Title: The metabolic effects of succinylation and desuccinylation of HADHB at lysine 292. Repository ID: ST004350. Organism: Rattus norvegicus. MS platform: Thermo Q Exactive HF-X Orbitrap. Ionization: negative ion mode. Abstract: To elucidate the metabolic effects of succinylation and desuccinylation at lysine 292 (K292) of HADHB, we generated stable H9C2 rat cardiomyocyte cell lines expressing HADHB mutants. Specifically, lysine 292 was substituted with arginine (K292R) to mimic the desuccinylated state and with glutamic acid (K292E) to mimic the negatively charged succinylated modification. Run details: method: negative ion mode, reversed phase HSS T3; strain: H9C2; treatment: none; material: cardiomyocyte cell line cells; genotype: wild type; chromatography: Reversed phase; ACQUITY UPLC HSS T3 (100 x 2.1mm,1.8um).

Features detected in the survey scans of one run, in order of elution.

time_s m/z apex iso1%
420 410.238 9.0e5 -
420 823.545 8.6e5 -
420 143.034 8.6e5 -
420 451.281 8.0e5 -
420 703.497 7.8e5 -
420 435.252 6.2e5 -
420 680.576 6.2e5 -
421 159.938 5.8e6 8
421 372.302 4.5e6 22
421 243.196 4.0e6 -
421 327.253 4.0e6 20
421 107.984 2.9e6 -
421 156.943 2.6e6 -
421 466.295 2.5e6 47
421 345.209 2.2e6 -
421 528.269 1.9e6 -
421 329.270 1.8e6 -
421 350.896 1.6e6 -
421 435.288 1.6e6 -
421 109.982 1.6e6 -
421 102.019 1.4e6 -
421 482.305 1.3e6 -
421 345.150 1.3e6 -
421 406.255 8.2e5 -
421 865.499 7.6e5 -
421 139.944 6.8e5 -
421 307.157 5.5e5 -
422 327.179 1.2e6 -
422 469.256 9.8e5 -
422 135.004 7.6e5 -
422 446.331 7.5e5 -
423 423.073 3.3e6 43
423 437.263 1.8e6 -
423 321.173 9.3e5 -
423 387.096 8.3e5 -
423 107.035 6.7e6 -
423 167.037 6.0e6 -
423 244.984 4.3e6 -
423 145.050 3.8e6 -
423 225.062 3.5e6 -
423 205.159 3.2e6 -
423 344.978 2.9e6 -
423 180.989 2.4e6 -
423 259.191 2.1e6 -
423 135.970 1.8e6 -
423 122.035 1.7e6 -
423 363.221 1.6e6 -
423 171.066 1.6e6 -
423 163.061 1.6e6 -
423 109.040 1.5e6 -
423 134.035 1.5e6 -
423 360.220 1.4e6 -
423 132.055 1.3e6 -
423 194.988 1.1e6 -
423 186.077 1.1e6 -
423 509.019 9.1e5 -
423 91.029 8.8e5 -
423 150.008 8.7e5 -
423 151.006 8.2e5 -
423 95.024 7.6e5 -
423 148.051 6.4e5 -
423 379.075 6.3e5 -
423 391.216 5.9e5 -
423 446.997 5.8e5 -
424 257.211 2.4e6 -
424 133.051 1.5e6 -
424 352.894 1.0e6 -
424 721.492 7.4e5 -
424 84.990 6.6e5 -
424 97.040 6.2e5 -
424 273.207 5.4e5 -
425 371.064 7.7e5 -
425 546.466 7.4e5 -
425 235.115 7.3e5 -
425 483.311 6.1e5 -
425 321.243 6.1e5 -
425 215.164 5.2e5 -
426 431.150 6.0e6 33
426 362.235 5.3e6 16
426 280.983 2.6e6 -
426 505.048 9.4e5 -
426 559.035 8.3e5 -
426 433.071 7.5e5 -
426 294.982 6.0e5 -
426 154.965 5.4e5 -
426 247.170 5.0e5 -
426 263.165 4.1e6 -
426 477.341 3.4e6 -
426 183.004 2.0e6 -
426 339.140 1.6e6 -
426 766.544 1.4e6 -
426 367.196 1.3e6 -
426 348.899 1.2e6 -
426 411.038 1.2e6 -
426 127.017 6.4e5 -
427 361.186 4.9e6 28
427 449.056 1.4e6 -
427 413.035 1.2e6 -
427 233.103 8.7e5 -
427 243.010 8.2e5 -
427 321.209 6.7e5 -
427 282.994 6.3e5 -
427 346.926 5.0e5 -
428 357.222 1.7e6 -
428 353.162 1.4e6 -
428 406.948 1.2e6 -
428 413.138 1.0e6 -
428 408.946 9.9e5 -
428 307.122 7.3e5 -
428 372.987 6.0e5 -
428 100.003 5.8e5 -
428 404.951 5.3e5 -
428 249.185 5.1e5 -
429 130.040 2.4e6 -
429 157.051 1.5e6 -
429 118.040 1.4e6 -
429 120.056 1.4e6 -
429 147.067 1.4e6 -
429 700.532 1.3e6 -
429 172.062 1.3e6 -
429 443.294 1.2e6 -
429 213.089 9.4e5 -
429 205.073 6.3e5 -
429 433.011 5.8e5 -
429 281.212 5.4e5 -
429 335.154 5.1e5 -
429 145.050 4.1e6 -
429 271.209 3.3e6 17
429 411.229 2.8e6 -
429 795.521 2.0e6 -
429 335.237 1.9e6 -
429 92.024 1.7e6 -
429 382.905 1.4e6 -
429 375.034 1.3e6 -
429 384.902 1.1e6 -
429 413.228 9.7e5 -
429 345.243 9.2e5 -
429 201.956 8.0e5 -
429 93.008 7.4e5 -
429 116.024 7.3e5 -
429 823.545 5.8e5 -
429 386.899 5.7e5 -
429 388.156 5.2e5 -
430 440.341 6.1e6 35
430 760.642 2.3e6 58
430 416.297 2.1e6 -
430 573.088 2.0e6 49
430 426.324 1.3e6 -
430 378.308 8.7e5 -
430 760.518 7.5e5 -
430 505.054 6.9e5 -
430 416.865 5.7e5 -
430 380.909 5.7e5 -
430 767.546 5.4e5 -
431 225.185 4.2e6 19
431 415.292 3.0e6 -
431 425.319 1.8e6 -
431 759.640 1.7e6 -
431 342.265 9.9e5 -
431 450.299 9.2e5 -
431 615.097 8.6e5 61
431 237.185 7.5e5 -
431 418.298 6.9e5 -
431 418.863 5.8e5 -
432 509.289 3.7e6 30
432 281.122 1.5e6 -
432 536.505 1.1e6 -
432 615.105 1.1e6 49
432 364.956 6.4e5 -
432 301.016 2.3e6 19
432 333.220 1.6e6 23
432 599.497 1.3e6 38
432 396.920 1.2e6 -
432 373.109 7.0e5 -
433 398.918 1.3e6 -
433 394.923 6.4e5 -
434 543.298 4.4e6 39
434 167.070 5.3e5 -
435 525.051 1.7e6 41
435 579.256 1.5e6 46
435 361.261 5.8e5 -
435 421.225 2.2e6 25
435 323.295 5.7e5 -
436 271.228 6.1e6 21
436 449.062 1.7e6 -
436 313.275 7.2e5 -
436 387.002 7.0e5 -
436 267.196 6.5e5 -
437 437.244 3.9e6 35
437 461.288 3.6e6 41
437 417.170 2.9e6 -
437 381.196 2.5e6 -
437 397.225 2.2e6 21
437 200.173 2.0e6 -
437 419.170 1.5e6 -
437 356.281 1.3e6 -
437 363.185 1.2e6 -
437 422.961 9.5e5 -
437 450.059 6.1e5 -
438 596.523 1.3e6 44
438 420.964 1.0e6 -
438 669.172 7.0e5 -
438 418.968 5.7e5 -
438 311.295 5.7e6 19
438 432.877 9.3e5 -
438 430.881 8.5e5 -
438 400.913 7.0e5 -
438 434.874 5.8e5 -
439 371.237 3.2e6 22
439 313.237 3.2e6 -
439 277.182 1.9e6 -
439 410.935 1.0e6 -
439 333.209 8.3e5 -
439 344.226 5.8e5 -
440 447.065 6.7e6 39
440 225.007 4.6e6 -
440 107.043 3.4e6 -
440 369.141 1.9e6 37
440 339.290 1.5e6 -
440 483.040 1.2e6 44
440 387.277 1.2e6 -
440 147.084 1.1e6 -
440 226.007 7.9e5 -
440 507.083 7.7e5 -
440 443.248 7.1e5 -
440 434.979 5.6e5 -
440 187.096 5.5e5 -
441 251.201 5.0e6 16
441 312.253 2.3e6 -
441 724.520 1.0e6 -
441 412.932 1.0e6 -
441 393.336 8.4e5 -
441 326.213 6.1e5 -
441 249.132 5.7e5 -
441 347.259 5.5e5 -
441 444.897 5.2e5 -
441 467.304 5.2e5 -
441 335.190 1.6e6 -
441 556.377 1.3e6 -
441 489.276 1.2e6 -
441 426.948 7.5e5 -
441 615.096 6.7e5 -
441 382.297 5.4e5 -
441 374.237 5.3e5 -
442 239.201 5.5e6 16
442 149.009 1.9e6 -
442 225.062 1.2e6 -
442 585.016 8.5e5 -
442 166.040 6.6e5 -
442 157.122 6.2e5 -
442 458.915 5.6e5 -
443 171.101 1.8e6 -
443 358.297 1.6e6 -
443 480.310 1.4e6 -
443 353.174 1.2e6 -
443 790.548 6.8e5 -
443 460.911 5.4e5 -
443 721.503 5.2e5 -
444 439.260 2.7e6 37
444 285.243 2.3e6 -
444 413.291 2.1e6 -
444 334.252 1.9e6 19
444 237.131 1.2e6 -
444 724.530 1.0e6 -
444 337.205 4.8e6 16
444 795.512 1.4e6 -
444 797.538 8.5e5 -
444 487.157 7.9e5 -
444 391.247 6.4e5 -
444 390.992 5.6e5 -
444 449.057 5.0e5 -
445 388.252 4.9e6 -
445 558.467 2.9e6 36
445 378.213 2.1e6 -
445 457.423 1.8e6 -
445 653.301 1.8e6 36
445 459.434 1.6e6 -
445 335.170 1.6e6 19
445 289.235 1.5e6 -
445 505.170 1.5e6 31
445 338.271 8.8e5 -
445 470.931 8.3e5 -
445 424.952 8.2e5 -
445 364.216 7.6e5 -
445 392.988 6.0e5 -
445 448.273 5.9e5 -
445 586.020 5.9e5 -
445 225.222 5.3e5 -
445 361.205 5.0e5 -
446 341.269 1.1e6 -
446 671.266 9.6e5 -
446 287.222 8.2e5 -
446 465.987 7.6e5 -
446 349.205 7.4e5 -
446 437.244 5.5e5 -
447 281.211 1.6e6 -
447 448.995 7.8e5 -
448 436.972 3.4e6 -
448 351.165 3.0e6 22
448 633.207 1.7e6 -
448 216.202 1.4e6 -
448 631.210 1.4e6 -
448 599.247 1.3e6 -
448 635.205 1.3e6 -
448 597.242 1.1e6 -
448 280.814 7.7e5 -
448 415.034 7.6e5 -
448 255.197 7.5e5 -
448 601.249 7.4e5 -
448 282.810 6.8e5 -
448 607.487 6.6e5 -
448 450.993 6.3e5 -
448 463.011 5.9e6 18
448 442.959 3.4e6 18
448 461.012 3.2e6 21
448 467.005 2.2e6 -
448 309.243 1.4e6 -
448 446.375 1.3e6 -
448 467.981 9.9e5 -
448 360.267 9.5e5 -
448 647.106 9.2e5 -
448 496.970 8.3e5 -
448 432.026 7.0e5 -
448 582.510 6.5e5 -
448 367.230 6.0e5 -
448 469.002 5.3e5 -
449 385.251 3.7e6 -
449 465.981 1.2e6 -
449 409.173 9.4e5 -
449 384.311 8.9e5 -
449 498.969 8.4e5 -
449 377.181 7.9e5 -
449 427.181 6.2e5 -
449 233.154 5.6e5 -
449 357.013 5.6e5 -
449 500.967 5.5e5 -
449 428.944 5.0e5 -
450 157.051 5.9e6 -
450 119.034 4.8e6 -
450 133.051 4.7e6 -
450 172.062 4.2e6 -
450 92.024 3.9e6 -
450 90.008 3.7e6 -
450 120.056 3.4e6 -
450 118.040 3.4e6 -
450 147.067 2.8e6 -
450 109.039 2.3e6 -
450 163.062 1.6e6 -
450 271.209 1.6e6 -
450 112.051 1.1e6 -
450 173.046 6.4e5 -
451 299.027 6.0e6 -
451 358.243 2.8e6 27
451 381.231 1.6e6 -
451 300.026 1.5e6 -
451 75.807 1.2e6 -
451 363.184 9.8e5 -
451 381.196 9.6e5 -
451 657.217 7.9e5 -
451 707.227 7.6e5 -
451 314.078 6.5e5 -
451 430.026 5.0e5 -
451 297.047 2.4e6 29
451 313.079 2.1e6 -
451 474.926 2.0e6 20
451 321.209 1.8e6 -
451 472.927 1.6e6 -
451 433.046 1.5e6 -
451 376.251 1.4e6 -
451 443.224 1.2e6 -
451 649.108 9.8e5 -
451 623.258 9.0e5 -
451 296.205 8.7e5 -
451 91.021 8.4e5 -
451 299.222 7.6e5 -
451 648.106 7.3e5 -
451 659.211 6.6e5 -
451 478.918 6.4e5 -
451 476.341 5.6e5 -
451 445.220 5.0e5 -
452 347.224 1.8e6 -
452 386.256 1.0e6 -
452 631.492 7.9e5 -
452 373.241 5.8e5 -
452 417.031 5.6e5 -
452 394.191 5.4e5 -
453 403.011 3.7e6 16
453 409.001 3.0e6 15
453 355.284 1.4e6 18
453 441.967 9.9e5 -
453 425.258 6.2e5 -
453 82.311 6.1e5 -
453 369.028 5.3e5 -
453 437.974 5.2e5 -
454 429.048 6.8e6 18
454 427.052 4.3e6 19
454 119.034 4.2e6 -
454 353.200 2.7e6 -
454 84.008 2.2e6 -
454 393.214 8.9e5 -
